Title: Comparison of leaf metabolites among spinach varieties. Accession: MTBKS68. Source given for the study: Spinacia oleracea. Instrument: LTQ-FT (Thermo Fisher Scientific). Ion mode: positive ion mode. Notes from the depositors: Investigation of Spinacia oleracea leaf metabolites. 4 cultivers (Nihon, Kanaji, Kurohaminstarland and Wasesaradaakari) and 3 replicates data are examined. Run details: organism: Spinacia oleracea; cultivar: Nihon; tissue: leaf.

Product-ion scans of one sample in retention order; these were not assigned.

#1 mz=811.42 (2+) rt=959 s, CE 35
   peak_mz          I
    308.24          3
    666.37         19
    680.18         37
    680.89         13
    722.76         11
    723.51          3
    727.98          6
    736.92        100
    788.28         12
    789.06          3
    793.58          7
    794.45          3
   1065.37          3
   1066.41          8
   1164.66          6
   1165.50         13
   1166.61          5
   1222.49          6

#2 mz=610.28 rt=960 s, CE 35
   peak_mz          I
    195.11         15
    196.21          6
    236.20          6
    237.26          6
    365.20          7
    366.25         15
    368.22          9
    369.30          9
    397.25         56
    398.21         98
    436.24         10
    437.21         10
    448.20         59
    449.25        100
    577.32          4
    578.32         32
    592.12          5
    593.31          4

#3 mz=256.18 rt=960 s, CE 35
   peak_mz          I
     88.16          9
    102.37         10
    116.40          5
    130.40         16
    156.07          5
    166.15          8
    177.24          8
    195.71          7
    202.13          9
    203.21         29
    210.25          5
    215.39          4
    228.16          8
    238.21          8
    239.20        100
    243.75          4
    246.93          9
    249.81          6

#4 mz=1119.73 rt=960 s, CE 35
   peak_mz          I
    987.61        100
   1075.27         39

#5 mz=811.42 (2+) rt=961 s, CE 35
   peak_mz          I
    666.26         12
    666.89          4
    680.22         44
    680.99         13
    722.77         12
    723.43          4
    736.90        100
    737.98          3
    788.51         18
    793.46          8
    995.48          4
   1065.44          3
   1066.55          5
   1164.55          6
   1165.49         14
   1166.51          4
   1221.59          3
   1222.57          7

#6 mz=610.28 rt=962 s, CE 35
   peak_mz          I
    195.19         14
    196.10          6
    236.13          9
    237.22          4
    365.17         12
    366.19         15
    368.18          9
    369.26          8
    397.17         68
    398.22         99
    436.10          9
    437.23         10
    448.20         76
    449.18        100
    577.41          8
    578.24         36
    592.31          4
    593.37          4

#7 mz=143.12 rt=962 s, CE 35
   peak_mz          I
     71.28          4
     83.34          2
     97.31         10
    101.07          2
    102.16          6
    107.30          5
    115.20          9
    122.66         14
    125.17        100
    134.15          3

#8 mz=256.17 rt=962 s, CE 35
   peak_mz          I
     88.31         17
    116.37         15
    130.25         49
    134.19         12
    135.38          9
    144.06          9
    146.26         10
    166.42         11
    177.17          9
    186.34         16
    203.22         81
    204.19         11
    211.67         13
    215.12         13
    238.70         13
    239.32        100
    246.52         24
    249.87         21

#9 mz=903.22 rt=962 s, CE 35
   peak_mz          I
    389.09        100
    551.06         13

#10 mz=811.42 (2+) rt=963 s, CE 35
   peak_mz          I
    666.17         16
    666.90          4
    680.20         55
    680.98         17
    722.82         12
    727.92          8
    736.73        100
    737.45         31
    788.43         26
    793.59         10
    995.50          6
   1065.44          5
   1066.48          8
   1164.45          9
   1165.55         21
   1166.58          7
   1221.62          5
   1222.54          7

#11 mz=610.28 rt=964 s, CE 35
   peak_mz          I
    195.10         17
    196.23          6
    224.15          4
    236.15          8
    237.16          4
    365.24         15
    366.23         10
    368.16          9
    369.26          9
    397.24         93
    398.22         88
    436.19         11
    437.21         13
    448.18        100
    449.17         94
    577.23         12
    578.22         37
    592.33          5

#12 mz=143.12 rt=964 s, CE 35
   peak_mz          I
     71.35          2
     97.33          6
    102.22          5
    115.24          4
    122.52         14
    125.13        100
    131.36          4

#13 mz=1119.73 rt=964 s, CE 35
   peak_mz          I
    780.60         38
    809.81         13
    987.64         46
   1036.77        100

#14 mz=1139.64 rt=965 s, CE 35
   peak_mz          I
   1010.59          5
   1081.55        100
   1082.66          2
   1111.74          3
   1121.57         35

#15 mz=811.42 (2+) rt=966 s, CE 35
   peak_mz          I
    308.22          3
    666.14         13
    667.01          3
    680.24         33
    680.96         13
    722.72         13
    728.15          6
    736.92        100
    737.87          6
    788.50         15
    793.47          8
    995.45          5
   1065.54          4
   1066.45          4
   1164.58          6
   1165.51         14
   1166.48          4
   1222.49          6

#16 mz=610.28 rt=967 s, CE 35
   peak_mz          I
    195.10         14
    196.12          6
    236.13          7
    237.31          4
    337.30          3
    365.19          6
    366.22         11
    368.05          8
    369.25         10
    397.21         53
    398.23         96
    436.19          6
    437.21         10
    448.19         56
    449.22        100
    577.43          5
    578.21         33
    592.43          4

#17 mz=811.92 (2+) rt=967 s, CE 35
   peak_mz          I
    666.15          7
    666.83         14
    680.14         27
    680.95         64
    722.62          7
    723.37         16
    728.29          5
    736.77         47
    737.52        100
    788.80         25
    794.11         11
   1067.45          7
   1164.55          8
   1165.51         13
   1166.50         22
   1167.70          5
   1222.68          8
   1223.67          7

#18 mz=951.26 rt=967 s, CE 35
   peak_mz          I
    461.48         61
    486.11         23
    651.25         72
    722.37         82
    741.35         50
    765.34         55
    789.47        100
    803.06         50
    923.71         14

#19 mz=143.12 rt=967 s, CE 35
   peak_mz          I
     71.31          2
     97.27          6
    102.19          8
    107.24          3
    115.15          5
    122.61         12
    125.21        100
    133.89          3

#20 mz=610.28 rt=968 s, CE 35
   peak_mz          I
    195.11         10
    196.07          6
    224.17          3
    236.21          8
    237.17          4
    365.26          7
    366.26         13
    367.40          3
    368.22          6
    369.17          9
    397.25         49
    398.25         91
    436.17          7
    437.17         11
    448.24         57
    449.28        100
    578.16         39
    593.34          4

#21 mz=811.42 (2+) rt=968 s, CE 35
   peak_mz          I
    666.18         12
    666.97          4
    680.19         43
    681.15         14
    722.90         15
    728.07          4
    736.93        100
    737.85          6
    788.29          9
    789.02         10
    793.30          7
    793.94          4
    995.50          5
   1066.55          7
   1164.54          7
   1165.51         15
   1166.62          6
   1222.63          7

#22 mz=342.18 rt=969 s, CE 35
   peak_mz          I
    117.13         25
    162.92         85
    273.95         17
    323.58         10
    324.68        100

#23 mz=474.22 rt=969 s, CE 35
   peak_mz          I
    162.88         24
    245.21          6
    261.56         11
    262.23         15
    294.88         69
    309.33          5
    312.26          6
    323.01         18
    324.06         20
    324.83         20
    326.15         38
    327.16        100
    340.91          6
    359.12          5
    428.21          7
    456.22         41
    457.05         27
    462.16          7

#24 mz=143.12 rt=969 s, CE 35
   peak_mz          I
     71.33          4
     97.22          7
    101.60          3
    102.25          6
    107.35          3
    115.19          4
    122.47         14
    125.14        100
    133.62          3

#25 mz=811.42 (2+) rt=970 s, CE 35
   peak_mz          I
    665.67          4
    666.42         16
    680.38         68
    722.75         16
    723.55         10
    728.10          7
    736.78        100
    737.49         32
    788.36         20
    789.06          5
    793.54         20
   1065.47          5
   1066.42          8
   1164.65         10
   1165.57         19
   1166.51          8
   1221.73          4
   1222.58         10

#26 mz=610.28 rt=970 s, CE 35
   peak_mz          I
    195.17         13
    196.20          6
    236.22          7
    365.17          7
    366.21         11
    368.22          6
    369.20          9
    397.18         58
    398.21        100
    435.26          4
    436.15          6
    437.24         15
    448.21         57
    449.20         86
    577.17          4
    578.24         32
    592.35          5
    593.31          3

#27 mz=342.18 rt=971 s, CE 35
   peak_mz          I
    117.27         30
    162.32         15
    163.00         69
    245.28          2
    273.99         15
    322.18          2
    323.52         16
    324.69        100

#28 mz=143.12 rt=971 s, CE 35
   peak_mz          I
     57.36          2
     71.29          3
     97.20          9
    102.22          9
    122.21          6
    122.81          5
    125.23        100
    131.32          3
    133.68          3

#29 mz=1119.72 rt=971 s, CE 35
   peak_mz          I
    824.30         23
   1101.99        100

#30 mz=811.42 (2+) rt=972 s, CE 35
   peak_mz          I
    666.23         16
    666.96          6
    680.19         47
    680.95         19
    722.80         15
    723.62          5
    728.21          6
    736.76        100
    737.44         33
    788.48         23
    793.60         11
   1065.66          5
   1066.46          8
   1164.63         10
   1165.51         20
   1166.59          6
   1221.55          5
   1222.57          7

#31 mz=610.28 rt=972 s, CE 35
   peak_mz          I
    195.08         15
    196.12          7
    236.21         11
    237.32          4
    365.19          7
    366.24         16
    368.19          7
    369.28         10
    397.25         57
    398.23        100
    436.18          6
    437.08         13
    448.25         67
    449.23        100
    577.18          4
    578.34         37
    592.25          5
    593.23          3

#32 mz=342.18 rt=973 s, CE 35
   peak_mz          I
    117.18         25
    162.35         11
    163.00         76
    180.16          2
    245.26          4
    274.00         15
    322.50          3
    323.41          9
    324.56        100

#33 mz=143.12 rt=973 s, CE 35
   peak_mz          I
     71.31          3
     97.30          6
    102.20          9
    115.32          4
    122.14          7
    122.80         10
    125.22        100
    131.64          3
    134.15          3

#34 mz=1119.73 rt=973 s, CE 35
   peak_mz          I
    498.01         18
    846.94        100
    910.65         55

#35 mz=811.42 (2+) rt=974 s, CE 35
   peak_mz          I
    456.13          3
    666.24         15
    666.96          4
    680.37         55
    722.90         16
    728.00          6
    736.31         15
    736.96        100
    737.99          3
    788.49         20
    793.56         12
   1065.42          3
   1066.49          6
   1164.51          9
   1165.51         17
   1166.60          6
   1221.78          5
   1222.60          6

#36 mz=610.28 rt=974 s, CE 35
   peak_mz          I
    195.09         19
    196.17          6
    236.20          7
    237.22          5
    365.15         11
    366.21         12
    368.08         12
    369.23         10
    397.16         77
    398.25        100
    435.42          5
    436.18         13
    437.20         11
    448.23        100
    449.21         93
    577.42         11
    578.35         35
    592.21          5

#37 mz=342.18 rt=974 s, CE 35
   peak_mz          I
    117.20         24
    162.96        100
    180.05          3
    245.28          4
    274.00         29
    297.52          2
    323.21         18
    324.05         36
    324.80         94
    328.25          2
    333.32          9

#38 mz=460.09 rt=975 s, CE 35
   peak_mz          I
    147.11        100
    337.67          4
    338.28          5
    338.95         35

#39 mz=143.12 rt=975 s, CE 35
   peak_mz          I
     71.41          3
     97.13          9
    102.28          6
    107.23          3
    115.12          4
    122.58         15
    125.16        100
    131.60          4
    133.92          6

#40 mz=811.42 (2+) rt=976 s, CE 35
   peak_mz          I
    666.17         15
    680.37         58
    722.97         15
    727.76          6
    728.38          4
    736.45         26
    737.06        100
    788.44         21
    793.57         10
    995.43          3
   1065.45          4
   1066.42          8
   1067.38          4
   1164.55          9
   1165.48         17
   1166.55          7
   1222.59          7
   1223.51          3

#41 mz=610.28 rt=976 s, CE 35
   peak_mz          I
    174.20          3
    195.09         18
    196.21          8
    236.19          7
    365.21         12
    366.26         13
    368.18         10
    369.29         10
    397.18         92
    398.18         98
    435.23          4
    436.17         14
    437.25         12
    448.18         98
    449.17        100
    577.18         11
    578.25         38
    592.27          6

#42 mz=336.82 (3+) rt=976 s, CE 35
   peak_mz          I
    288.66         10
    297.90          9
    303.96          7
    309.94          9
    315.76         15
    321.63         71
    327.63          6
    396.80          7
    410.60          4
    423.58          7
    432.35         32
    437.49          9
    446.12         28
    446.83          8
    455.39        100
    460.10         10
    469.17         60
    469.79         29

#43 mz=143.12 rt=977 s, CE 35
   peak_mz          I
     71.28          3
     97.24          6
    102.22          8
    115.17          4
    122.15          4
    122.76          8
    125.11        100
    131.22          4
    134.24          3

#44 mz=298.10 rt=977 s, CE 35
   peak_mz          I
    136.12        100
    163.17          6
    253.22          2

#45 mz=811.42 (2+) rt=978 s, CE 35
   peak_mz          I
    665.76          3
    666.39         10
    680.23         43
    680.96         11
    722.82         11
    723.59          3
    728.11          5
    736.92        100
    738.05          4
    788.46         21
    793.70          9
    995.44          4
   1065.52          4
   1066.53          7
   1164.53          7
   1165.55         15
   1166.62          5
   1222.59          7

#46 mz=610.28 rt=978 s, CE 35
   peak_mz          I
    195.11         18
    196.12          7
    236.24          7
    237.28          3
    365.20          8
    366.26         14
    368.19         11
    369.20          8
    397.16         63
    398.19        100
    436.17         10
    437.24          9
    448.19         72
    449.17         96
    577.17          5
    578.25         32
    592.29          4
    593.25          4

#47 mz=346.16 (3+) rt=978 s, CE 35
   peak_mz          I
    297.97          8
    307.24          8
    313.25          5
    319.35          5
    324.95          7
    330.94         61
    337.10          2
    396.78          6
    410.68          5
    419.74          3
    432.31          2
    437.41          9
    446.37         27
    460.18         33
    460.81         12
    469.19        100
    469.80         36

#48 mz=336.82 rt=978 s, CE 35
   peak_mz          I
    227.18          3
    288.68         12
    294.61          5
    298.01         12
    304.01         10
    306.42          2
    310.06          9
    312.38          3
    315.39         13
    316.02          6
    318.94          3
    321.63        100
    327.76          5

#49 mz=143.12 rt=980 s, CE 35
   peak_mz          I
     71.37          3
     97.23          7
    102.27          8
    115.27          3
    122.21          7
    125.15        100
    130.92          2
    134.42          3

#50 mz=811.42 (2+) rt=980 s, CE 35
   peak_mz          I
    666.39         15
    680.17         46
    680.95         16
    722.95         16
    728.06          5
    736.74        100
    737.46         24
    788.49         22
    793.20          6
    794.04          6
    995.39          3
   1065.41          4
   1066.52          7
   1164.55         10
   1165.54         18
   1166.53          5
   1221.56          3
   1222.52          8

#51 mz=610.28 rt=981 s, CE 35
   peak_mz          I
    174.29          3
    195.09         13
    196.16          6
    236.21          7
    365.21          7
    366.25         12
    368.24          7
    369.24          8
    397.22         49
    398.22         91
    434.47          3
    436.27          9
    437.15         14
    448.22         51
    449.21        100
    578.32         31
    592.14          5
    593.26          4

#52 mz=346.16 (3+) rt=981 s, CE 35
   peak_mz          I
    297.94          8
    307.39          8
    313.17          2
    319.26          4
    324.90          3
    330.96         42
    396.78          2
    410.55          4
    437.43          4
    446.33         23
    460.28         28
    469.32        100

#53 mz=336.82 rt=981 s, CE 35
   peak_mz          I
    288.67         20
    297.92         15
    300.57          3
    303.88          8
    309.72          3
    312.26          4
    315.74         19
    321.66        100
    322.36          2

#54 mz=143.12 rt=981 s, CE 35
   peak_mz          I
     71.32          2
     83.18          2
     85.15          3
     97.26         10
    102.23          6
    107.10          2
    115.24          6
    122.13         14
    122.85          4
    125.19        100
    131.12          4
    133.66          3
    134.31          4

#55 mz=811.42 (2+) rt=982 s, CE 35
   peak_mz          I
    666.16         11
    666.90          4
    680.22         41
    680.90         10
    722.72         12
    723.48          5
    728.02          6
    736.94        100
    737.87          5
    788.49         19
    793.20          4
    794.10          7
   1065.59          4
   1066.47          7
   1164.62          8
   1165.57         13
   1166.52          5
   1222.56          7

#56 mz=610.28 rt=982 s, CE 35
   peak_mz          I
    174.22          4
    195.13         19
    196.14          5
    236.32          7
    365.14          9
    366.21         14
    368.31          7
    369.26          9
    397.25         67
    398.21         96
    435.31          4
    436.26         10
    437.24          9
    448.19         77
    449.25        100
    577.29         10
    578.28         36
    593.22          4

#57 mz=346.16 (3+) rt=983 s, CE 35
   peak_mz          I
    297.96         11
    307.29         10
    313.32          4
    319.36          4
    330.97         47
    337.05          3
    410.55          4
    432.28          2
    437.92          4
    446.19         17
    446.90          4
    460.37         35
    469.32        100

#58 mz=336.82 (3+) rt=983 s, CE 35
   peak_mz          I
    288.58         12
    297.89         15
    303.93          8
    315.36          6
    316.02          5
    321.61         83
    396.79          8
    410.58          6
    418.38          5
    423.51          5
    432.22         39
    432.87         10
    437.54          5
    446.19         33
    446.80          9
    455.32        100
    460.47          7
    469.41         48

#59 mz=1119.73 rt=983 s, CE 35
   peak_mz          I
    570.19         36
    973.59         35
   1075.85        100

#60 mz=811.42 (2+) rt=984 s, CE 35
   peak_mz          I
    666.17         12
    666.99          5
    680.17         54
    680.98         15
    722.69         14
    728.13          7
    736.31         25
    736.96        100
    788.19         17
    788.93         10
    793.52         10
    995.44          5
   1065.51          5
   1066.51          7
   1164.53          8
   1165.50         17
   1166.61          5
   1222.59          9

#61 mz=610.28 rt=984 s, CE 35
   peak_mz          I
    174.25          3
    195.15         13
    196.23          4
    236.17          7
    365.32          5
    366.28         10
    368.01          7
    369.09          9
    381.32          4
    397.15         49
    398.23        100
    435.24          3
    436.20          7
    437.08         12
    448.17         51
    449.15         92
    578.18         38
    593.22          3

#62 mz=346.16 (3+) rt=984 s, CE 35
   peak_mz          I
    297.98          9
    307.33          5
    313.25          6
    319.37          3
    330.96         57
    396.87          4
    410.67          5
    437.64          5
    446.33         29
    460.37         37
    469.38        100

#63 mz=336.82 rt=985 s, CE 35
   peak_mz          I
    118.27          3
    288.55         13
    294.63          3
    298.02         14
    300.42          3
    301.50          3
    303.91         10
    306.39          4
    309.60          5
    310.27          2
    312.45          4
    315.68         14
    321.67        100
    327.62          5

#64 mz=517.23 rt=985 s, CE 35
   peak_mz          I
    205.12          4
    223.29         84
    354.95          6
    385.13        100
    386.11          4
    399.81          4
    429.15          4
    446.78          4
    456.80          6
    466.22          5
    467.10          4
    471.18          5
    485.27          5
    497.00          3
    499.27         11
    501.45          8
    508.17         11
    508.91          6

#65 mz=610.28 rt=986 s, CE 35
   peak_mz          I
    195.17         18
    196.17          4
    236.15         10
    237.25          4
    365.18          8
    366.21          9
    368.24          7
    369.29          7
    397.24         58
    398.26         97
    436.24          9
    437.24         11
    448.21         56
    449.29        100
    577.36          4
    578.29         33
    592.38          4
    593.35          5

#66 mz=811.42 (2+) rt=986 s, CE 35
   peak_mz          I
    308.24          4
    666.43         18
    680.35         61
    722.75         12
    723.53          5
    727.76          6
    728.39          6
    736.76        100
    737.42         36
    788.52         23
    793.64         12
   1065.45          5
   1066.49          8
   1164.54         12
   1165.52         19
   1166.58          8
   1221.58          4
   1222.56         10

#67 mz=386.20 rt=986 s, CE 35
   peak_mz          I
    115.21          8
    163.01          6
    206.95          4
    236.74         25
    240.81          3
    258.78         24
    293.74          4
    294.37         10
    294.98        100
    326.97          3
    338.64          3
    350.06          3
    368.16         21
    368.82         25
    371.31          3
    377.82          4

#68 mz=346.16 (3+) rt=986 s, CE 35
   peak_mz          I
    298.05         13
    307.29          5
    313.36          6
    319.44          4
    325.15          2
    330.94         55
    410.67          2
    437.47          5
    446.40         28
    460.17         24
    460.84          7
    469.33        100
    483.43          2

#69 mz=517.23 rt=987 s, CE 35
   peak_mz          I
    205.38          6
    223.19         53
    241.12         12
    355.29          4
    367.31          4
    385.17        100
    388.41          4
    413.76          4
    435.35          6
    459.12          4
    468.26          4
    471.30          9
    483.03          9
    486.60          6
    498.59          5
    499.27          6
    500.38          4
    508.45         16

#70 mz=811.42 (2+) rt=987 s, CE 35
   peak_mz          I
    666.22         13
    679.79         15
    680.45         48
    722.76         12
    723.47          5
    728.11          8
    736.75        100
    737.50         19
    788.28         21
    788.94          6
    793.63          9
    995.49          4
   1065.44          4
   1066.49          7
   1164.51         12
   1165.51         15
   1166.58          5
   1222.51          8

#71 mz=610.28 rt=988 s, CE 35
   peak_mz          I
    195.17         18
    196.18          8
    224.20          4
    236.16          8
    237.22          6
    365.15         11
    366.25         15
    368.23          7
    369.15         11
    397.20         66
    398.21        100
    436.07         12
    436.99          9
    448.23         65
    449.23         96
    577.36          8
    578.25         41
    592.39          5

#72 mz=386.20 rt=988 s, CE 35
   peak_mz          I
    115.23         13
    133.22          6
    144.99          5
    162.76         12
    206.31          5
    207.11          6
    224.15          8
    236.41         23
    237.23         14
    258.42         36
    259.19         12
    294.47         49
    295.12        100
    364.19          9
    368.11         28
    368.84         27
    374.34          5
    377.84          7

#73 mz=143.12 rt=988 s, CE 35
   peak_mz          I
     71.33          3
     97.19          4
    102.17          3
    107.25          2
    115.11          2
    122.22          7
    122.82          2
    125.14        100

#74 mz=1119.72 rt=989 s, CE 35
   peak_mz          I
    430.21         26
    795.49         40
    834.23         61
    884.12         51
   1006.40        100
   1032.51         35
   1090.57         31
